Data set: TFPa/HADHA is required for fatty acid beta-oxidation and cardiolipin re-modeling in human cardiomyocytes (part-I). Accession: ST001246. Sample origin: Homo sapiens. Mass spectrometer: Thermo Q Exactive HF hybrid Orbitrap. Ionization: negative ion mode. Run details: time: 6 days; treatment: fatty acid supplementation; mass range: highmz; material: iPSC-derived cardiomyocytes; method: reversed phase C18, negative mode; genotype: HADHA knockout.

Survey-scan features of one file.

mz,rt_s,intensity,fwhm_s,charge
1274.7571,262,3.3e4,3,1
1389.7484,262,2.4e4,3,1
1248.7256,262,2.9e4,3,1
1776.0625,262,2.1e4,2,1
1283.7022,262,2.8e4,3,1
1369.7801,262,2.4e4,2,-
1710.0070,262,2.0e4,2,1
1307.7454,262,1.3e5,3,1
1353.7512,262,1.1e5,3,1
1293.7297,262,8.1e4,3,1
1339.7353,262,4.7e4,3,1
1955.2732,262,3.7e4,2,-
1343.7254,262,3.5e4,2,-
1625.0280,262,2.8e4,3,1
1385.7252,262,2.2e4,3,1
1375.7341,262,2.1e4,3,1
1345.7223,262,2.0e4,3,1
1582.1267,262,1.9e4,2,-
1247.7234,263,3.9e4,3,-
1766.0573,263,6.6e4,4,1
1257.7835,263,1.9e4,4,1
1620.0155,263,1.7e4,1,-
1743.0653,263,1.2e5,2,-
1826.0757,263,2.9e4,1,1
1821.0878,263,1.9e4,1,-
1490.0419,263,1.8e4,1,1
1816.0728,264,3.7e4,2,1
1508.0022,264,2.5e4,4,1
1708.0920,264,2.0e4,2,1
1632.1489,264,1.8e4,1,-
1876.0888,264,1.1e5,2,1
1710.1027,264,7.7e4,4,1
1668.1063,264,7.2e4,2,-
1597.0460,264,6.7e4,2,1
1727.1056,264,4.8e4,3,1
1716.1287,264,3.2e4,1,-
1579.9878,264,2.8e4,4,1
1664.1090,264,2.5e4,2,-
1536.0305,264,2.0e4,2,-
1207.7672,264,1.8e4,2,-
1532.0018,264,8.5e4,4,-
1737.1263,264,7.0e4,2,-
1810.0556,264,4.2e4,2,1
1752.8090,264,3.0e4,3,-
1763.1393,264,3.0e4,1,-
1732.1047,264,2.2e4,2,1
1870.0719,265,7.7e4,4,1
1752.7540,265,5.5e4,2,-
1772.5636,265,9.5e4,3,1
1772.6501,265,7.6e4,2,-
1736.1221,265,7.5e4,2,-
1770.6912,265,7.1e4,2,-
1761.1106,265,4.8e4,2,1
1757.0846,265,4.1e4,2,-
1619.1033,265,3.5e4,5,-
1751.7786,265,4.8e4,3,-
1768.0740,265,9.5e4,3,1
1533.0072,265,9.1e4,3,-
1522.0551,265,8.9e4,2,1
1685.2954,265,6.0e4,2,-
1505.9922,265,1.9e4,4,-
1740.0806,266,5.6e4,3,1
1669.0482,266,1.2e5,5,-
1773.6487,266,6.5e4,3,-
1393.9749,266,6.2e4,3,1
1738.1279,266,4.2e4,2,-
1508.0023,266,2.3e4,3,-
1630.0342,267,5.8e4,2,1
1394.7958,267,2.0e4,1,-
1820.1031,267,7.0e4,2,1
1816.0748,267,2.5e4,1,-
1787.1134,267,2.4e4,3,-
1709.0890,267,2.3e4,2,-
1534.0193,267,7.2e4,7,-
1251.7559,267,4.8e4,3,1
1824.1327,267,4.4e4,2,-
1483.0094,267,3.7e4,6,-
1763.1630,267,2.3e4,2,-
1765.1686,267,2.2e4,1,-
1448.0169,268,4.0e4,4,1
1502.0565,268,3.1e4,4,-
1656.0531,268,1.2e5,3,1
1548.0612,268,9.7e4,9,1
1277.8100,268,6.2e4,4,1
1742.0502,268,3.5e4,3,-
1717.1302,268,3.4e4,1,-
1478.0498,268,3.3e4,4,1
1466.0866,268,3.2e4,2,1
1572.0462,269,1.2e5,4,1
1419.9908,269,1.2e5,4,1
1540.0568,269,8.0e4,4,1
1474.0385,269,4.7e4,4,1
1621.1212,269,4.6e4,2,-
1645.0366,269,4.2e4,4,-
1547.0742,269,2.7e4,8,-
1695.0598,269,1.2e5,4,-
1639.0856,269,1.2e5,4,-
1581.0244,269,1.2e5,3,1
1516.0580,269,5.9e4,6,-
1225.7829,269,4.5e4,3,1
1495.8197,269,4.2e4,3,-
1580.1000,269,3.8e4,4,-
1496.2678,269,3.7e4,3,-
1485.0160,269,3.5e4,4,1
1257.7835,269,3.3e4,3,1
1596.1004,269,3.3e4,3,-
1603.0087,269,3.2e4,3,-
1477.0440,269,3.1e4,4,-
1311.7779,269,2.1e4,3,1
1682.0834,269,1.9e4,4,-
1247.8372,269,1.6e4,3,-
1519.0280,270,6.6e4,3,1
1708.0112,270,2.2e4,4,-
1512.0413,270,5.2e4,4,1
1531.0065,270,3.7e4,3,-
1461.0147,270,1.8e4,3,1
1664.1040,271,8.8e4,3,-
1518.0262,271,8.2e4,3,-
1629.0279,271,7.1e4,2,1
1538.0580,271,6.9e4,4,1
1360.9198,271,6.4e4,3,1
1421.9989,271,5.9e4,4,1
1772.0728,271,4.9e4,2,-
1394.0587,271,3.3e4,2,1
1604.0162,271,3.1e4,3,1
1271.8573,271,2.6e4,3,1
1246.8352,271,2.0e4,3,-
1734.0165,271,1.9e4,2,1
1579.0985,271,1.8e4,3,-
1730.0110,271,1.7e4,1,-
1745.0792,271,9.9e4,4,1
1718.0531,271,9.0e4,3,-
1620.0432,271,8.5e4,3,-
1692.0279,271,6.4e4,2,-
1517.0599,271,5.8e4,5,-
1771.2050,271,5.7e4,2,1
1743.0608,271,5.5e4,3,-
1694.0353,271,5.0e4,3,-
1885.2160,271,4.1e4,2,1
1882.1959,271,3.1e4,2,-
1712.0337,271,2.9e4,2,1
1767.0628,271,2.9e4,3,-
1251.7954,271,2.7e4,2,-
1834.1976,271,2.6e4,3,1
1709.0044,271,2.1e4,2,1
1654.0723,271,2.0e4,2,1
1301.0255,271,1.9e4,2,1
1571.0276,271,1.7e4,2,-
1884.2002,271,1.7e4,2,-
1522.0570,271,1.3e5,2,1
1860.2143,271,6.6e4,2,1
1717.0422,271,3.5e4,4,-
1686.0178,271,1.9e4,4,1
1508.1439,271,1.7e4,3,1
1693.0290,271,5.9e4,2,-
1557.0262,271,6.5e4,4,-
1524.0626,271,6.0e4,3,-
1710.1308,271,3.0e4,3,-
1883.1974,271,2.9e4,2,-
1684.1023,271,2.5e4,4,1
1479.9776,271,1.8e4,9,-
1579.9831,271,1.7e4,6,-
1668.0302,272,4.5e4,2,-
1690.0201,272,2.6e4,3,1
1810.2003,272,2.8e4,2,1
1532.1089,272,2.0e4,3,-
1530.0821,272,8.8e4,2,1
1564.0590,272,6.5e4,4,1
1669.0371,272,5.3e4,3,-
1709.1243,272,3.3e4,4,-
1711.1215,272,3.1e4,3,-
1606.1000,272,2.1e4,3,-
1864.2415,272,1.7e4,2,1
1597.0380,272,1.2e5,3,-
1459.0004,272,1.7e4,4,1
1578.0821,273,3.1e4,4,-
1682.0952,273,2.7e4,4,-
1596.0287,273,1.1e5,3,-
1582.1108,273,3.0e4,4,-
1632.1294,273,3.0e4,2,1
1653.1137,273,2.9e4,5,1
1647.1593,273,1.8e4,1,-
1708.1192,273,2.2e4,3,-
1604.0961,273,1.7e4,5,-
1690.1368,274,4.5e4,2,1
1646.1529,274,2.4e4,2,-
1681.0990,274,2.4e4,5,-
1494.0512,274,1.7e4,3,1
1595.1099,274,9.0e4,7,-
1601.0765,274,8.0e4,7,1
1704.1501,274,2.9e4,2,1
1550.0481,274,9.5e4,4,-
1518.0545,274,8.0e4,2,1
1579.0987,274,4.5e4,2,1
1524.0244,274,4.3e4,2,1
1613.0848,274,4.1e4,1,-
1552.0476,274,3.9e4,2,-
1683.0940,274,3.2e4,4,-
1628.0631,274,2.7e4,1,1
1229.7649,274,1.9e4,3,1
